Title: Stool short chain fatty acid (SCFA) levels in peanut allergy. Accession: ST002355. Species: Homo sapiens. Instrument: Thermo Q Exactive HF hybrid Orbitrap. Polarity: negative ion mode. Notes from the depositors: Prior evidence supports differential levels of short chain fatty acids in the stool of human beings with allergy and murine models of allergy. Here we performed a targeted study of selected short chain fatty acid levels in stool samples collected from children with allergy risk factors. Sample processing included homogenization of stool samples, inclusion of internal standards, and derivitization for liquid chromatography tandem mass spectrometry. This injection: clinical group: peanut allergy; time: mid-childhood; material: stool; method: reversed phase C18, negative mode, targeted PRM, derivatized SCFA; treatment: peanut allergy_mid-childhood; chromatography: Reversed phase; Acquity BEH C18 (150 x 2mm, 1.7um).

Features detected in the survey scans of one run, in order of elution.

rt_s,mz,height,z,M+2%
271,166.9070,7.0e3,-,-
271,327.8434,6.8e3,-,-
271,232.8585,6.2e3,-,-
272,359.8526,9.3e3,-,-
272,191.9309,8.2e3,-,-
272,375.8624,7.7e3,-,-
272,214.0482,7.5e3,-,-
272,297.8459,7.5e3,-,-
272,180.9228,2.1e4,-,-
272,234.9340,1.6e4,-,-
272,215.9045,9.0e3,-,-
272,247.9622,7.5e3,-,-
272,174.8281,7.4e3,-,-
272,372.9035,6.8e3,-,-
272,252.8834,8.1e3,-,-
272,341.0041,7.1e3,-,-
272,207.8771,1.6e4,-,-
272,206.9882,7.5e3,-,-
272,252.9961,6.4e3,-,-
273,187.0969,6.9e3,-,-
273,266.8507,7.4e3,-,-
273,228.8962,6.0e3,-,-
274,161.8490,1.8e4,-,-
274,207.9854,1.2e4,-,-
274,171.0266,8.4e3,-,-
274,344.9791,7.9e3,-,-
274,221.0038,7.8e3,-,-
274,234.9291,6.9e3,-,-
274,306.8590,6.8e3,-,-
274,161.9248,6.7e3,-,-
274,225.8457,6.6e3,-,-
274,172.8312,1.2e4,-,-
274,272.9248,9.8e3,-,-
274,243.8780,7.6e3,-,-
274,162.9326,6.4e3,-,-
274,193.8149,1.5e4,-,-
274,207.7828,8.2e3,-,-
274,324.8822,7.5e3,-,-
274,301.9343,1.2e4,-,-
275,293.0610,2.0e4,-,-
275,174.8280,9.1e3,-,-
275,383.8569,7.0e3,-,-
275,333.9295,7.0e3,-,-
275,470.2521,1.7e4,-,-
275,299.0160,7.3e3,-,-
275,214.0482,6.7e3,-,-
275,156.9148,7.2e3,-,-
275,228.9632,7.1e3,-,-
276,159.9382,1.4e4,-,-
276,321.1204,8.9e3,-,-
276,195.9271,7.6e3,-,-
276,155.8732,7.5e3,-,-
276,198.9219,1.1e4,-,-
276,259.9095,7.2e3,-,-
276,377.8577,6.2e3,-,-
276,176.8165,6.2e3,-,-
277,200.9189,6.6e3,-,-
277,198.8078,6.6e3,-,-
277,320.9037,8.7e3,-,-
277,366.8697,7.6e3,-,-
278,245.1603,2.1e4,-,-
278,353.8565,1.3e4,-,-
278,159.8858,7.4e3,-,-
278,258.8190,1.2e4,-,-
278,276.9915,7.5e3,-,-
278,315.8332,6.3e3,-,-
278,249.0190,7.8e3,-,-
278,269.9816,6.1e3,-,-
278,298.9400,6.0e3,-,-
278,185.0271,9.0e3,-,-
278,492.8056,6.9e3,-,-
278,191.9306,6.6e3,-,-
279,150.9459,1.0e4,-,-
279,248.9185,9.8e3,-,-
279,355.8555,7.4e3,-,-
279,191.0185,1.0e4,-,-
279,214.0482,8.0e3,-,-
279,252.9956,6.5e3,-,-
279,228.9936,6.4e3,-,-
279,243.8779,6.2e3,-,-
279,195.9270,8.4e3,-,-
279,242.8870,7.9e3,-,-
279,200.9975,6.5e3,-,-
279,344.9790,6.3e3,-,-
279,264.9093,6.3e3,-,-
280,288.9365,7.8e3,-,-
280,353.8565,1.0e4,-,-
280,205.8921,8.3e3,-,-
280,363.8694,7.5e3,-,-
280,363.8757,6.5e3,-,-
280,161.9347,6.0e3,-,-
280,194.8551,1.3e4,-,-
280,194.9325,8.6e3,-,-
280,351.9006,8.4e3,-,-
280,341.0040,7.8e3,-,-
280,202.9968,6.0e3,-,-
281,309.9134,1.1e4,-,-
281,326.9036,1.0e4,-,-
281,235.0033,9.3e3,-,-
281,369.9057,8.6e3,-,-
281,276.8793,8.5e3,-,-
281,188.9068,7.2e3,-,-
281,207.8773,1.6e4,-,-
281,359.8712,8.3e3,-,-
281,191.9302,8.1e3,-,-
281,194.9053,7.7e3,-,-
281,222.8988,7.7e3,-,-
281,166.9070,7.5e3,-,-
281,273.8845,6.2e3,-,-
281,323.0134,6.1e3,-,-
281,434.9783,1.1e4,-,-
281,397.0045,8.6e3,-,-
281,161.9127,7.9e3,-,-
281,172.8670,6.5e3,-,-
281,254.0973,1.5e4,-,-
281,263.8493,7.7e3,-,-
282,432.9811,1.6e4,-,-
282,207.9855,1.2e4,-,-
282,395.0073,9.9e3,-,-
282,387.8340,7.0e3,-,-
282,425.1317,2.1e4,-,-
282,430.9840,1.3e4,-,-
282,254.0781,8.7e3,-,-
282,251.0784,6.7e3,-,-
282,197.9396,8.9e3,-,-
282,174.9140,9.4e3,-,-
282,266.8508,8.1e3,-,-
282,291.8746,7.9e3,-,-
282,182.9879,7.7e3,-,-
282,221.0039,6.5e3,-,-
283,248.8997,6.7e3,-,-
283,197.0754,6.7e3,-,-
283,297.8460,6.3e3,-,-
283,181.1537,2.8e4,-,-
283,186.8874,1.5e4,-,-
283,262.8958,7.0e3,-,-
283,327.8593,6.3e3,-,-
283,252.9962,6.0e3,-,-
283,200.9190,5.9e3,-,-
283,353.8563,1.1e4,-,-
283,416.8469,8.0e3,-,-
283,174.8277,7.8e3,-,-
283,157.9303,7.1e3,-,-
284,211.9178,8.8e3,-,-
284,197.0562,7.1e3,-,-
284,222.9108,6.2e3,-,-
284,219.0082,6.6e3,-,-
284,253.9035,5.9e3,-,-
284,220.8487,6.4e3,-,-
285,427.1471,2.5e4,-,-
285,215.9044,6.2e3,-,-
285,181.8383,8.1e3,-,-
285,259.9337,7.3e3,-,-
285,174.8280,7.0e3,-,-
285,156.9244,6.8e3,-,-
285,236.9119,6.5e3,-,-
285,191.9304,6.3e3,-,-
285,386.1208,1.2e4,-,-
285,198.9219,1.1e4,-,-
285,319.8876,7.7e3,-,-
285,200.8803,6.9e3,-,-
285,228.8970,6.0e3,-,-
286,207.9855,1.2e4,-,-
286,228.9026,7.2e3,-,-
286,196.8522,7.0e3,-,-
286,276.8796,6.0e3,-,-
286,188.9509,5.9e3,-,-
286,229.9009,5.9e3,-,-
286,353.8572,1.2e4,-,-
286,205.7868,6.9e3,-,-
286,243.8780,6.3e3,-,-
286,225.8458,6.3e3,-,-
286,207.8772,1.5e4,-,-
286,196.9464,1.0e4,-,-
286,174.9140,9.8e3,-,-
286,287.0886,6.6e3,-,-
286,209.9290,6.3e3,-,-
286,266.9239,6.3e3,-,-
287,240.9107,7.4e3,-,-
287,166.9070,7.1e3,-,-
287,276.9916,7.0e3,-,-
287,357.8575,9.6e3,-,-
287,171.0267,6.9e3,-,-
288,363.8695,7.0e3,-,-
288,315.8333,6.7e3,-,-
288,203.8791,6.0e3,-,-
288,235.9922,2.8e4,-,-
288,353.8565,9.0e3,-,-
288,372.9042,7.9e3,-,-
288,174.9977,6.8e3,-,-
288,298.9402,6.6e3,-,-
288,248.8998,8.3e3,-,-
288,207.7830,6.8e3,-,-
288,254.9897,6.6e3,-,-
288,204.9926,6.5e3,-,-
289,175.9410,7.5e3,-,-
289,273.8846,6.9e3,-,-
289,175.8253,6.7e3,-,-
289,278.8533,8.3e3,-,-
289,199.8505,7.6e3,-,-
289,366.8698,7.0e3,-,-
289,355.8555,6.8e3,-,-
289,200.9976,6.7e3,-,-
289,187.0381,6.0e3,-,-
289,355.8936,6.6e3,-,-
289,268.0576,1.9e4,-,-
289,309.0842,7.0e3,-,-
289,163.0392,6.4e3,-,-
290,353.8566,1.0e4,-,-
290,225.8458,6.7e3,-,-
290,234.9291,6.0e3,-,-
290,223.9018,2.6e4,-,-
290,266.8508,6.2e3,-,-
290,161.9127,7.0e3,-,-
290,265.9508,6.7e3,-,-
290,182.9879,6.1e3,-,-
290,222.9108,8.1e3,-,-
290,306.8591,6.1e3,-,-
290,171.0267,6.0e3,-,-
291,174.9141,9.6e3,-,-
291,220.8487,9.0e3,-,-
291,315.1100,8.9e3,-,-
291,156.9149,7.2e3,-,-
291,207.8772,1.4e4,-,-
291,253.8192,7.5e3,-,-
291,191.8671,6.8e3,-,-
291,418.8461,6.7e3,-,-
291,377.8576,6.0e3,-,-
291,172.8671,5.9e3,-,-
291,161.0446,8.5e3,-,-
291,245.1604,8.1e3,-,-
292,219.0870,1.6e4,-,-
292,227.9665,7.7e3,-,-
292,355.8555,6.3e3,-,-
292,303.9375,6.0e3,-,-
292,174.9966,9.7e3,-,-
292,242.8871,6.8e3,-,-
292,264.9093,6.4e3,-,-
292,387.8340,6.3e3,-,-
292,252.9946,6.2e3,-,-
292,353.8554,1.0e4,-,-
292,326.9036,8.2e3,-,-
292,195.9271,7.0e3,-,-
292,374.9067,6.0e3,-,-
292,231.8630,7.3e3,-,-
292,346.8019,7.0e3,-,-
292,194.9325,6.6e3,-,-
293,173.9438,9.6e3,-,-
293,236.8872,7.6e3,-,-
293,191.9303,7.4e3,-,-
293,218.9882,6.7e3,-,-
293,237.8973,9.6e3,-,-
293,313.8720,7.3e3,-,-
293,333.8982,8.5e3,-,-
293,187.0381,6.9e3,-,-
294,207.8772,1.5e4,-,-
294,200.9190,8.3e3,-,-
294,240.9026,7.6e3,-,-
294,207.7830,6.8e3,-,-
294,285.0994,1.1e4,-,-
294,318.8750,7.5e3,-,-
294,277.9367,7.3e3,-,-
294,172.9572,7.2e3,-,-
295,210.8338,6.8e3,-,-
295,342.8433,6.6e3,-,-
295,202.9968,8.6e3,-,-
295,179.9020,8.2e3,-,-
295,276.8795,6.8e3,-,-
295,263.8494,6.2e3,-,-
295,353.8566,8.2e3,-,-
295,251.0147,6.6e3,-,-
295,298.9401,6.5e3,-,-
295,446.9061,6.0e3,-,-
296,248.8997,8.2e3,-,-
296,209.9290,7.0e3,-,-
296,353.8566,1.1e4,-,-
296,174.8281,7.5e3,-,-
296,240.9106,6.6e3,-,-
296,369.8612,6.2e3,-,-
297,228.9633,9.0e3,-,-
297,236.8572,5.9e3,-,-
297,236.8871,8.4e3,-,-
297,207.8784,1.2e4,-,-
297,291.8746,8.2e3,-,-
297,186.8920,8.2e3,-,-
297,221.0039,7.2e3,-,-
297,166.9070,7.0e3,-,-
297,205.7866,6.6e3,-,-
297,333.9295,6.3e3,-,-
298,255.9510,6.0e3,-,-
298,351.9008,5.9e3,-,-
298,200.8803,8.8e3,-,-
298,261.8133,7.0e3,-,-
298,209.9290,7.7e3,-,-
298,154.0136,7.5e3,-,-
298,252.9959,6.9e3,-,-
298,228.9026,6.9e3,-,-
298,150.9154,6.2e3,-,-
299,270.0555,2.5e4,-,-
299,174.9139,9.6e3,-,-
299,259.9338,8.1e3,-,-
299,182.9879,6.4e3,-,-
299,191.9309,7.7e3,-,-
299,323.9007,6.8e3,-,-
299,355.8936,6.0e3,-,-
299,264.9093,6.0e3,-,-
299,210.8338,5.9e3,-,-
299,354.8580,7.0e3,-,-
299,157.9303,6.4e3,-,-
299,174.8279,6.4e3,-,-
299,281.0254,6.0e3,-,-
299,358.8103,8.5e3,-,-
299,179.9020,7.6e3,-,-
299,203.0132,6.7e3,-,-
299,416.8470,6.5e3,-,-
299,205.8921,6.2e3,-,-
299,285.9269,6.0e3,-,-
300,336.8907,7.3e3,-,-
300,200.8894,7.1e3,-,-
300,287.0885,7.1e3,-,-
300,240.9026,6.9e3,-,-
300,199.8505,6.0e3,-,-
300,174.8631,5.9e3,-,-
300,236.9440,6.0e3,-,-
300,194.9052,8.1e3,-,-
300,266.9239,7.1e3,-,-
300,318.8750,6.8e3,-,-
300,289.9369,6.0e3,-,-
301,197.0562,6.5e3,-,-
301,161.0447,6.5e3,-,-
301,259.9095,5.9e3,-,-
301,207.8770,1.4e4,-,-
301,361.1085,9.9e3,-,-
301,197.9396,7.9e3,-,-
301,240.9106,7.0e3,-,-
302,225.1070,2.1e4,-,-
302,259.0361,1.8e4,-,-
302,206.0567,1.3e4,-,-
302,239.1227,1.2e4,-,-
302,308.9980,1.2e4,-,-
302,245.1603,1.1e4,-,-
302,350.0761,9.5e3,-,-
302,173.9956,6.8e3,-,-
302,263.8493,5.9e3,-,-
302,222.0516,5.9e3,-,-
302,369.9057,6.9e3,-,-
302,411.8549,6.7e3,-,-
302,162.9979,6.4e3,-,-
302,225.0616,6.3e3,-,-
302,236.9119,6.0e3,-,-
302,353.8569,1.1e4,-,-
302,359.8527,7.7e3,-,-
302,202.9968,6.6e3,-,-
302,315.8333,6.0e3,-,-
302,174.8282,7.6e3,-,-
302,266.8507,7.4e3,-,-
302,372.9039,6.2e3,-,-
302,319.8876,6.1e3,-,-
303,185.0271,7.2e3,-,-
303,344.9791,7.2e3,-,-
303,252.9953,6.6e3,-,-
303,387.8339,6.5e3,-,-
303,313.8720,6.6e3,-,-
303,446.9062,6.5e3,-,-
303,387.8753,6.3e3,-,-
303,276.9221,6.3e3,-,-
303,197.0426,6.1e3,-,-
303,236.9440,6.3e3,-,-
304,418.8461,6.9e3,-,-
304,358.8103,7.3e3,-,-
304,196.8525,6.8e3,-,-
304,191.9301,6.4e3,-,-
304,172.8671,5.9e3,-,-
304,236.8871,5.9e3,-,-
305,281.0255,6.5e3,-,-
305,237.8972,6.9e3,-,-
305,334.9974,6.4e3,-,-
305,363.8695,6.2e3,-,-
305,229.9008,6.1e3,-,-
305,355.8937,6.7e3,-,-
305,446.9059,6.6e3,-,-
305,249.9637,6.1e3,-,-
305,162.9979,7.9e3,-,-
305,331.0224,7.3e3,-,-
305,154.8975,7.1e3,-,-
306,207.8773,1.3e4,-,-
306,429.8597,7.9e3,-,-
306,308.1365,1.3e4,-,-
306,174.8282,7.8e3,-,-
306,266.9239,6.3e3,-,-
307,323.0997,1.0e4,-,-
307,187.0064,6.5e3,-,-
307,233.0041,6.3e3,-,-
307,221.0039,6.0e3,-,-
307,392.8466,7.0e3,-,-
307,302.9910,6.7e3,-,-
307,175.8865,6.6e3,-,-
307,197.9396,8.0e3,-,-
307,369.8612,6.7e3,-,-
308,175.1159,2.6e4,-,-
